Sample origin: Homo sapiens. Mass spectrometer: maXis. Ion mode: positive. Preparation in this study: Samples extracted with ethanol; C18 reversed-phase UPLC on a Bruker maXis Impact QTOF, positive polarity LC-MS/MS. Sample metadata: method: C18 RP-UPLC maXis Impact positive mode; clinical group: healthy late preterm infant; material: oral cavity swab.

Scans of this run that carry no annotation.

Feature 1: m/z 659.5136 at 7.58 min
DOMINANT (over 20%):
89.0613,133.0864,177.1127,183.2112,641.4866
INTERMEDIATE (5 to 20%):
85.1026,134.0897,221.1390,265.1650,271.2632,315.2906,459.2819,642.4904,659.5165

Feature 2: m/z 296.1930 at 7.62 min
DOMINANT (over 20%):
161.0641,163.0282,183.0782,205.0901,207.0546,233.0711,251.0802,277.0970,296.1930
INTERMEDIATE (5 to 20%):
148.0571,181.0370,189.0439,215.0214,274.1769

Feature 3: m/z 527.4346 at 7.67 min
DOMINANT (over 20%):
89.0611,133.0861,177.1124,525.3523,525.8540
INTERMEDIATE (5 to 20%):
85.1036,183.2103,283.1723,327.2014,509.3987
MINOR (up to 5%):
117.0910,239.1493,510.4102,525.2796

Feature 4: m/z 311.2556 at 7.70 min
DOMINANT (over 20%):
105.0345,149.0599
INTERMEDIATE (5 to 20%):
311.2554
MINOR (up to 5%):
95.0504,303.1859

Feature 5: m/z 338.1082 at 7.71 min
DOMINANT (over 20%):
251.0808,277.0950,338.1103
INTERMEDIATE (5 to 20%):
105.0346,139.0558,149.0573,207.0581

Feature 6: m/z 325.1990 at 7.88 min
DOMINANT (over 20%):
186.2221,325.1985
INTERMEDIATE (5 to 20%):
184.2076,187.2256,215.0237
MINOR (up to 5%):
85.1020

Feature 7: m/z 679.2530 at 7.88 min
DOMINANT (over 20%):
337.1045,365.1363,366.1394,677.4825
INTERMEDIATE (5 to 20%):
338.1084

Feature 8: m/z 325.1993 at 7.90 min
DOMINANT (over 20%):
186.2207,325.1992
INTERMEDIATE (5 to 20%):
184.2055,187.2227,197.0124,215.0221

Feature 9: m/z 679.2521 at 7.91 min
DOMINANT (over 20%):
337.1038,365.1362,366.1395,677.4824
INTERMEDIATE (5 to 20%):
338.1087
MINOR (up to 5%):
367.1436

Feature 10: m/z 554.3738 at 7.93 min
DOMINANT (over 20%):
554.3730
INTERMEDIATE (5 to 20%):
551.3688
MINOR (up to 5%):
117.0943,133.0879,177.1135,233.1736,310.1964,331.2108,389.2509,447.2916,551.6265,551.8796,552.3497,552.3785

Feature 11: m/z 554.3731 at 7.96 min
DOMINANT (over 20%):
554.3740
INTERMEDIATE (5 to 20%):
551.3724
MINOR (up to 5%):
117.0919,133.0872,263.0742,337.1149,389.2504,447.2898,552.3621

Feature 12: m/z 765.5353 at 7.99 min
DOMINANT (over 20%):
449.3043,765.5348
INTERMEDIATE (5 to 20%):
450.3079
MINOR (up to 5%):
89.0620,133.0860,184.0748,185.0762,307.2669,337.1015,365.1414,451.2734,451.3070,762.5464,763.4913

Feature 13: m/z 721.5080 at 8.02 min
DOMINANT (over 20%):
721.5076
MINOR (up to 5%):
133.0885,184.0747,307.2581,407.0577,719.4394,719.5027

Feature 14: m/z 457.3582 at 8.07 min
DOMINANT (over 20%):
421.3472,455.3527,457.3521
INTERMEDIATE (5 to 20%):
283.2086,403.3346,422.3514,437.3427,439.3578
MINOR (up to 5%):
121.0661,121.1022,175.1469,193.1586,215.1414,438.3374

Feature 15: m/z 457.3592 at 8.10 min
DOMINANT (over 20%):
421.3475,439.3546,455.3518
INTERMEDIATE (5 to 20%):
95.0867,149.1343,175.1516,187.1498,189.1655,193.1583,422.3454,437.3393,438.3521,440.3627
MINOR (up to 5%):
215.1400

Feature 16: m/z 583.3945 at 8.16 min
DOMINANT (over 20%):
583.3944
MINOR (up to 5%):
117.0916,175.1345,233.1769,267.1562,313.1968,389.2528,447.2982,558.0139,563.3857,580.3864,580.8907,581.2899,581.3889

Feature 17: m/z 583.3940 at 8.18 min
DOMINANT (over 20%):
583.3950
MINOR (up to 5%):
117.0925,175.1330,337.1028,389.2492,447.2894,448.3052,487.3235,505.3363,558.0176,563.3773,580.3894,580.8867,581.3923

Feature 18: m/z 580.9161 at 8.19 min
DOMINANT (over 20%):
117.0926,175.1293,233.1735,262.9926,267.1626,337.1041,371.2378,389.2494,447.2970,483.3676,505.3358,563.3872,578.3768,579.3303

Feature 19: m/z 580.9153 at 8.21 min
DOMINANT (over 20%):
180.9896,234.9994,244.9845,262.9948
INTERMEDIATE (5 to 20%):
152.9950,162.9783,198.9989,216.9880,219.0069,237.0503,263.9973,319.0573,375.1198,449.1943

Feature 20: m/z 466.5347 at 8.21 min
DOMINANT (over 20%):
466.5355
INTERMEDIATE (5 to 20%):
463.3214,464.3255
MINOR (up to 5%):
105.0346,205.0278

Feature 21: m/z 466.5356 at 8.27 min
DOMINANT (over 20%):
466.5358
MINOR (up to 5%):
105.0340,242.2841,463.3132,464.3199

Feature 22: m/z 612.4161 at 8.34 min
DOMINANT (over 20%):
612.4144
MINOR (up to 5%):
117.0915,162.9783,167.0691,175.1326,180.9885,227.0927,269.1344,315.0947,337.1001,409.1252,447.2923,561.2527,609.3989

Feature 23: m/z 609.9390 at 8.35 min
DOMINANT (over 20%):
99.0097,117.0916,175.1317,180.9903,233.1741,284.2657,337.1043,389.2530,409.1275,447.2914,563.3807,607.4108,608.4009
INTERMEDIATE (5 to 20%):
283.2609

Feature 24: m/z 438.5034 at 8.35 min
DOMINANT (over 20%):
438.5040
MINOR (up to 5%):
95.0859,107.0876,119.0833,133.1018,159.1190,217.1584

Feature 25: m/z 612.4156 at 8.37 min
DOMINANT (over 20%):
612.4151
MINOR (up to 5%):
117.0912,175.1326,179.0683,180.9888,186.1240,209.0560,259.0334,269.1358,315.0983,447.2924,609.3282,609.4069,610.3380

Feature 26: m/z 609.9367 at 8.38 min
DOMINANT (over 20%):
117.0921,175.1305,180.9922,209.0545,233.1716,265.1202,267.1542,283.2632,389.2531,447.2899,505.3365,563.3804,607.4221
INTERMEDIATE (5 to 20%):
313.1948

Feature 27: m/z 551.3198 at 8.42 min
DOMINANT (over 20%):
551.3191
INTERMEDIATE (5 to 20%):
449.2491,451.2679,477.2471,495.2542,549.3052
MINOR (up to 5%):
337.1057,338.1042,421.1852,450.2590,478.2570,493.2399,496.2549,549.3810

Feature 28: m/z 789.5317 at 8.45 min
DOMINANT (over 20%):
184.0729,789.5327
INTERMEDIATE (5 to 20%):
185.0745
MINOR (up to 5%):
309.2793,310.2828,337.1053,365.1299,445.2316,551.3250,605.5510,606.5549,786.5945,787.5096,787.5968

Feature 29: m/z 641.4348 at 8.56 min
DOMINANT (over 20%):
641.4357
INTERMEDIATE (5 to 20%):
325.1995,337.1039
MINOR (up to 5%):
117.0918,175.1324,215.1462,233.1743,326.2000,338.1060,389.2499,621.4224,638.4038,638.9207,639.4411

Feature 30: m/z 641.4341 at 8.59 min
DOMINANT (over 20%):
641.4363
MINOR (up to 5%):
117.0902,175.1322,297.2776,313.1975,325.1982,337.1043,389.2519,447.2943,563.3724,621.4161,638.4262,639.3986,639.4556

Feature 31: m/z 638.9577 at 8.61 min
DOMINANT (over 20%):
99.0813,117.0924,157.1032,175.1327,233.1734,325.1981,331.2080,337.1060,389.2486,447.2927,505.3304,563.3843,621.4138,622.4189

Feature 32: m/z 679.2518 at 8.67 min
DOMINANT (over 20%):
337.1040,365.1353,366.1389
INTERMEDIATE (5 to 20%):
338.1080
MINOR (up to 5%):
367.1398,677.4503

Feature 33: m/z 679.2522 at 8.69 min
DOMINANT (over 20%):
337.1042,365.1352,366.1383
INTERMEDIATE (5 to 20%):
338.1079,677.4459
MINOR (up to 5%):
367.1414

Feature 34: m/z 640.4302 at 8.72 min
DOMINANT (over 20%):
640.4282
INTERMEDIATE (5 to 20%):
115.0765,325.1979,337.1061
MINOR (up to 5%):
81.0334,117.0889,231.1572,326.2014,387.2381,447.2909,505.3341,621.4084,637.3507,637.4407

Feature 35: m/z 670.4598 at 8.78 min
DOMINANT (over 20%):
670.4592
MINOR (up to 5%):
117.0909,157.1033,175.1336,186.1232,233.1754,313.1982,325.1982,365.1369,371.2367,389.2464,447.2898,563.3790,667.4402

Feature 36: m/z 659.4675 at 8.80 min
DOMINANT (over 20%):
117.0910,157.1086,175.1327,233.1740,313.1994,331.2081,371.2446,389.2497,447.2949,505.3375,563.3783,621.4167
INTERMEDIATE (5 to 20%):
448.2979,622.4213

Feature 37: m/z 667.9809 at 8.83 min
DOMINANT (over 20%):
117.0921,157.1042,175.1336,186.1247,233.1745,331.2098,365.1407,389.2509,447.2948,505.3332,506.3374,563.3769,621.4205
INTERMEDIATE (5 to 20%):
337.1063

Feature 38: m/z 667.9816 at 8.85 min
DOMINANT (over 20%):
99.0816,117.0917,157.1037,175.1328,233.1734,313.1945,331.2097,337.1037,365.1370,389.2541,447.2926,505.3375,563.3781,621.4184

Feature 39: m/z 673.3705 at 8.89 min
DOMINANT (over 20%):
669.9508,670.4577,670.9597,671.4601
INTERMEDIATE (5 to 20%):
407.2015,673.3696
MINOR (up to 5%):
337.1056,365.1372,669.4506

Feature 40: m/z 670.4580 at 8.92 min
DOMINANT (over 20%):
670.4553
INTERMEDIATE (5 to 20%):
115.0754
MINOR (up to 5%):
117.0936,175.1343,197.0062,233.1738,325.2010,365.1369,447.2908,459.3213,563.3865,621.4211,667.0803,667.4190

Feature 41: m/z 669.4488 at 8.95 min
DOMINANT (over 20%):
669.4487
MINOR (up to 5%):
115.0759,187.0256,197.0093,215.0224,233.0298,325.1990,337.1039,365.1412,387.2336,401.2151,666.7562,667.0818,667.5092

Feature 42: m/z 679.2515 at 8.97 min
DOMINANT (over 20%):
337.1046,365.1354,366.1383
INTERMEDIATE (5 to 20%):
338.1077
MINOR (up to 5%):
117.0917,175.1325

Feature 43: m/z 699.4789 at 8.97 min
DOMINANT (over 20%):
699.4777
MINOR (up to 5%):
117.0906,157.1042,175.1331,184.0731,233.1753,311.2943,313.1974,339.2866,389.2486,447.2940,563.3786,679.4607,696.4556

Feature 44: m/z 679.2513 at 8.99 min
DOMINANT (over 20%):
337.1044,365.1360,366.1397
INTERMEDIATE (5 to 20%):
338.1084
MINOR (up to 5%):
108.0863,115.0755,117.0910,175.1325,367.1414

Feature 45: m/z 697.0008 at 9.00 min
DOMINANT (over 20%):
117.0914,157.1041,175.1328,186.1246,233.1741,313.1994,331.2101,389.2498,447.2885,448.2953,505.3357,563.3792,621.4177,679.4590

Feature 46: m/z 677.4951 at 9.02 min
DOMINANT (over 20%):
337.1041,365.1350
INTERMEDIATE (5 to 20%):
108.0869,117.0909,175.1331,338.1075,366.1382
MINOR (up to 5%):
87.0456,99.0810,115.0760,137.1064,157.1214,233.1740,367.1423

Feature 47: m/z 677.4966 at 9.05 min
DOMINANT (over 20%):
337.1045,365.1356,366.1381
INTERMEDIATE (5 to 20%):
87.0461,108.0858,117.0915,175.1326,338.1077
MINOR (up to 5%):
99.0808,115.0762,137.1071,157.1225,233.1753

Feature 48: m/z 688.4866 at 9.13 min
DOMINANT (over 20%):
115.0754,117.0924,175.1335,387.2341,445.2776,503.3185,684.9587,685.4648
INTERMEDIATE (5 to 20%):
81.0322,99.0824,311.1838,447.2925,561.3602,563.3796

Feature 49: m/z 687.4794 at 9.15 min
DOMINANT (over 20%):
115.0759,684.4543,684.9540,685.4550
INTERMEDIATE (5 to 20%):
117.0925,175.1326,311.1826,329.1911,387.2361,445.2758,503.3182,505.3348,561.3557,685.9596

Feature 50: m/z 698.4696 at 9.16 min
DOMINANT (over 20%):
698.4719
INTERMEDIATE (5 to 20%):
115.0763
MINOR (up to 5%):
89.0622,117.0912,185.1170,337.1072,339.2893,365.1329,387.2358,389.2453,447.2926,505.3319,561.3696,621.4151

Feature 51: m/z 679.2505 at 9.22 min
DOMINANT (over 20%):
337.1044,365.1357,366.1394
INTERMEDIATE (5 to 20%):
338.1072
MINOR (up to 5%):
87.0465,367.1417

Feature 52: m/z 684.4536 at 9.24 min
DOMINANT (over 20%):
684.4529
INTERMEDIATE (5 to 20%):
337.1057,338.1085,365.1381,366.1394,367.1437,661.4534,680.9442,681.4448
MINOR (up to 5%):
87.0452,339.1111,389.2498,661.9464,662.4615

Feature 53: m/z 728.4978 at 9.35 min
DOMINANT (over 20%):
725.4977,725.8316,726.1655,728.4985
INTERMEDIATE (5 to 20%):
115.0751,726.4991
MINOR (up to 5%):
117.0909,337.1059,389.2490,563.3777,621.4214,679.4636,726.8329,726.9818

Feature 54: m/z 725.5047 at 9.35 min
DOMINANT (over 20%):
723.3938,725.4989
INTERMEDIATE (5 to 20%):
115.0765,117.0905,175.1321,186.1255,389.2517,438.2881,447.2908,467.3054,496.3268,505.3329,563.3809,679.4578

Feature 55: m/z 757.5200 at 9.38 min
DOMINANT (over 20%):
184.0727,757.5196
MINOR (up to 5%):
117.0915,175.1325,185.0761,186.1241,233.1746,389.2520,445.2356,447.2941,505.3341,563.3771,621.4167,679.4619

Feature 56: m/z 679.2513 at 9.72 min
DOMINANT (over 20%):
337.1043,365.1353,366.1396
INTERMEDIATE (5 to 20%):
338.1066
MINOR (up to 5%):
367.1398

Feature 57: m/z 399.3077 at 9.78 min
DOMINANT (over 20%):
399.3072
INTERMEDIATE (5 to 20%):
115.9656,163.0729,396.4583
MINOR (up to 5%):
117.9612,118.9677,133.9724,331.9519,373.9626,397.2927

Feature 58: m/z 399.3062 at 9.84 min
DOMINANT (over 20%):
399.3107
INTERMEDIATE (5 to 20%):
115.9632,133.9763,379.3067
MINOR (up to 5%):
117.9607,337.1060,373.9592,396.4490

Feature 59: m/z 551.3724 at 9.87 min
DOMINANT (over 20%):
551.3723
INTERMEDIATE (5 to 20%):
174.0709,203.0916,209.0307,232.1140,233.1128,247.0449,249.0620,307.1018,337.1053,389.2468,447.2932,505.3383,539.2693

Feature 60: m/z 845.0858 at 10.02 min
DOMINANT (over 20%):
845.0845
INTERMEDIATE (5 to 20%):
447.2937,505.3343,563.3745,621.4211,843.5775
MINOR (up to 5%):
117.0920,175.1321,186.1238,233.1722,389.2483,679.4572,680.4659,737.4996

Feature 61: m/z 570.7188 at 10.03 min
DOMINANT (over 20%):
570.7185
INTERMEDIATE (5 to 20%):
174.0705,203.0930,249.0633
MINOR (up to 5%):
175.0661,232.1112,247.0475,261.1341,365.1384,389.2511,447.2935,505.3314,539.2697,563.3748

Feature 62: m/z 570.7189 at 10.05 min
DOMINANT (over 20%):
570.7191
INTERMEDIATE (5 to 20%):
174.0717,203.0918,249.0608,505.3322,563.3738
MINOR (up to 5%):
155.0782,204.0902,232.1118,233.1102,261.1368,290.1562,365.1447,447.2923

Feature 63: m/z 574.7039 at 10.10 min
DOMINANT (over 20%):
174.0717,249.0615,307.1042,337.1042,365.1421,447.2941,571.0536,571.3881,571.7202
INTERMEDIATE (5 to 20%):
247.0476,261.1111,481.2314,505.3340,563.3832

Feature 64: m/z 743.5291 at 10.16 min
DOMINANT (over 20%):
117.0926,157.1043,175.1325,233.1744,389.2523,409.2678,447.2914,467.3091,467.8131,496.3315,496.8326,525.3501,679.4582,737.5071

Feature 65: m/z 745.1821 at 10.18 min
DOMINANT (over 20%):
745.1801
INTERMEDIATE (5 to 20%):
157.1220,175.1312,409.2653,438.2874,447.2925,467.3110,496.8337,505.3365,525.3541,563.3757,621.4155,679.4550,737.4993

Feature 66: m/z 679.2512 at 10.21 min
DOMINANT (over 20%):
337.1047,365.1357,366.1394
INTERMEDIATE (5 to 20%):
338.1077
MINOR (up to 5%):
367.1426

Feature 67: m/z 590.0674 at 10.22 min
DOMINANT (over 20%):
590.0661
INTERMEDIATE (5 to 20%):
249.0615,447.2914
MINOR (up to 5%):
174.0720,175.0716,203.0940,232.1107,233.1126,261.1315,307.1056,365.1459,389.2511,505.3381,563.3776

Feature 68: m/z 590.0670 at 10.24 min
DOMINANT (over 20%):
590.0668
INTERMEDIATE (5 to 20%):
174.0711
MINOR (up to 5%):
203.0907,232.1136,247.0470,249.0615,251.0579,261.1323,389.2499,409.2729,447.2918,505.3359,539.2827,563.3752

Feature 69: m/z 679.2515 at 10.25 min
DOMINANT (over 20%):
337.1047,365.1353
INTERMEDIATE (5 to 20%):
338.1079,366.1404
MINOR (up to 5%):
367.1430

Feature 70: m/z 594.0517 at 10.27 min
DOMINANT (over 20%):
590.3993,590.7349,591.0675
INTERMEDIATE (5 to 20%):
174.0716,203.0917,209.0313,232.1131,247.0477,249.0629,365.1439,505.3370,563.3787,591.4062,591.7343

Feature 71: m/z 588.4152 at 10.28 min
DOMINANT (over 20%):
117.0909,174.0721,175.0709,203.0935,232.1133,233.1111,249.0621,261.1341,365.1452,389.2514,447.2907,505.3363,558.0143,563.3707

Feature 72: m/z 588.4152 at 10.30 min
DOMINANT (over 20%):
117.0893,155.0807,174.0714,203.0930,232.1140,249.0628,261.1326,313.1964,331.2134,389.2502,447.2915,505.3365,558.0143,563.3796

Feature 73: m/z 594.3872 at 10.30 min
DOMINANT (over 20%):
174.0714,232.1137,247.0462,249.0620,251.0593,307.1045,365.1413,423.1907,447.2921,505.3350,563.3751,590.7352,591.0693,591.4072

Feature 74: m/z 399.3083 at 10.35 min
DOMINANT (over 20%):
399.3086
INTERMEDIATE (5 to 20%):
115.9634,396.4211,397.4283
MINOR (up to 5%):
116.9731,117.9588,133.9726,393.9694

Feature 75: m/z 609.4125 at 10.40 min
DOMINANT (over 20%):
609.4138
INTERMEDIATE (5 to 20%):
174.0711,389.2502,447.2941,563.3743
MINOR (up to 5%):
117.0913,203.0918,232.1125,249.0624,261.1346,371.2449,409.2681,438.2898,505.3243

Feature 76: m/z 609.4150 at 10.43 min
DOMINANT (over 20%):
609.4142
INTERMEDIATE (5 to 20%):
389.2513,505.3330,563.3797
MINOR (up to 5%):
115.0755,117.0915,174.0712,203.0934,232.1150,249.0648,409.2695,447.2901,467.3100,496.3333

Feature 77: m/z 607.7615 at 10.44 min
DOMINANT (over 20%):
117.0900,174.0703,232.1141,261.1350,313.1993,380.2448,389.2510,409.2675,409.7695,438.2854,447.2906,467.3132,505.3346,563.3743

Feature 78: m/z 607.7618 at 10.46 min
DOMINANT (over 20%):
174.0724,186.1239,203.0928,232.1140,380.2436,389.2502,409.2670,438.2892,447.2913,467.3075,496.3307,496.8364,505.3346,563.3776

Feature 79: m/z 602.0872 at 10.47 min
DOMINANT (over 20%):
117.0904,175.1321,313.1969,351.2256,380.2451,380.7484,389.2493,409.2675,438.2889,447.2942,467.3100,496.3352,505.3344,563.3760

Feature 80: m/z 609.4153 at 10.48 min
DOMINANT (over 20%):
609.4150
INTERMEDIATE (5 to 20%):
447.2919,563.3759
MINOR (up to 5%):
117.0910,155.0780,174.0726,203.0925,232.1130,249.0610,313.1981,389.2507,438.2878,467.3068,505.3327

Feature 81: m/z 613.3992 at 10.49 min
DOMINANT (over 20%):
609.7484,610.0826,610.4160
INTERMEDIATE (5 to 20%):
174.0717,203.0923,209.0293,232.1140,247.0474,249.0632,307.1031,365.1467,505.3340,563.3774,610.7540

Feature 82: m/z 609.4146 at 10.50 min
DOMINANT (over 20%):
609.4136
INTERMEDIATE (5 to 20%):
232.1148,389.2506,447.2917,505.3315,563.3794
MINOR (up to 5%):
117.0920,155.0789,174.0717,203.0931,249.0612,307.1037,409.2646,467.3134

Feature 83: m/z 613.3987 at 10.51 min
DOMINANT (over 20%):
609.7504,610.0825,610.4177
INTERMEDIATE (5 to 20%):
174.0721,203.0923,209.0299,232.1124,247.0471,249.0619,307.1038,365.1457,505.3365,563.3744,610.7491

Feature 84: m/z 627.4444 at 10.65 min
DOMINANT (over 20%):
624.0324
INTERMEDIATE (5 to 20%):
117.0921,313.1974,389.2524,409.2668,438.2863,447.2948,467.8138,496.3304,505.3354,542.0145,563.3757,621.4177,625.0391

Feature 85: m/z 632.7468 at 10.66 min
DOMINANT (over 20%):
629.0952,629.4312,629.7645
INTERMEDIATE (5 to 20%):
174.0722,203.0924,249.0613,307.1043,365.1444,505.3338,563.3755,621.4161,628.7634,630.1031,630.4271

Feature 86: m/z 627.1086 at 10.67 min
DOMINANT (over 20%):
447.2933,624.0333
INTERMEDIATE (5 to 20%):
117.0914,174.0724,232.1128,380.2451,389.2513,438.2899,467.3100,505.3349,563.3746,621.4188,623.0284,625.0361

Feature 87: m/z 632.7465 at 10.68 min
DOMINANT (over 20%):
629.0958,629.4303,629.7634,630.1008
INTERMEDIATE (5 to 20%):
174.0724,175.0686,203.0920,249.0607,365.1441,505.3347,563.3752,621.4177,628.7641,630.4349

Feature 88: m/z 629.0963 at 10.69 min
DOMINANT (over 20%):
629.0954
INTERMEDIATE (5 to 20%):
389.2505,447.2916,505.3359,563.3752,621.4166
MINOR (up to 5%):
117.0917,174.0714,175.1322,380.2454,409.2668,438.2917,467.3073,496.3281

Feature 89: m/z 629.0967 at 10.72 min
DOMINANT (over 20%):
629.0963
INTERMEDIATE (5 to 20%):
389.2505,447.2916,505.3352,563.3779,621.4213
MINOR (up to 5%):
117.0913,249.0609,313.1993,380.2470,409.2660,438.2881,467.3099,496.3290

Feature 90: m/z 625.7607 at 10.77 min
DOMINANT (over 20%):
622.0289,623.0308
INTERMEDIATE (5 to 20%):
477.9896,540.0060,541.0095,558.0145,624.0328
MINOR (up to 5%):
389.2487,393.9708,447.2931,455.9867,475.9949,505.3350,621.4178

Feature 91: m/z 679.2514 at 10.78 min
DOMINANT (over 20%):
337.1044,365.1353,366.1395
INTERMEDIATE (5 to 20%):
338.1078
MINOR (up to 5%):
367.1407
